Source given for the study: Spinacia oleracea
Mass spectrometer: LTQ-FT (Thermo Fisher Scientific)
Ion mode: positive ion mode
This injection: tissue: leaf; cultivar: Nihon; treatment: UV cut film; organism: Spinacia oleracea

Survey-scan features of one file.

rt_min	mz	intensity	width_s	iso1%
44.53	789.762	1.3e4	16	-
44.53	394.885	1.0e4	14	-
44.53	734.572	9.4e3	176	-
44.53	1382.048	9.0e3	12	-
44.53	921.385	8.9e3	11	-
44.56	691.034	1.6e4	9	-
44.56	614.254	1.5e4	12	-
44.56	552.832	1.2e4	7	-
44.56	502.577	8.9e3	21	-
44.59	236.184	2.2e4	14	-
44.59	789.748	1.3e4	11	-
44.59	502.583	1.0e4	20	-
44.62	1105.633	8.7e3	20	-
44.62	394.879	8.4e3	9	-
44.65	614.265	1.7e4	20	-
44.65	552.840	1.4e4	16	-
44.65	253.535	1.1e4	14	-
44.65	394.890	9.6e3	27	-
44.65	381.036	8.7e3	34	-
44.68	309.998	1.7e4	27	-
44.71	460.691	7.9e3	20	-
44.74	691.061	1.5e4	18	-
44.74	541.617	9.5e3	72	-
44.74	1105.672	9.1e3	13	-
44.74	921.400	8.6e3	11	-
44.77	552.850	1.3e4	12	-
44.77	460.711	8.5e3	13	-
44.77	394.898	8.5e3	21	-
44.80	308.001	1.8e4	14	19
44.80	552.827	1.0e4	20	-
44.80	253.535	9.8e3	14	-
44.83	236.184	2.1e4	11	-
44.86	683.423	8.4e3	12	40
44.86	425.275	8.0e3	9	-
44.92	552.872	1.1e4	7	-
44.92	394.910	8.0e3	11	-
44.94	541.282	2.5e4	93	-
44.94	614.295	1.5e4	20	-
44.94	425.284	8.7e3	27	-
44.94	614.306	7.8e3	9	-
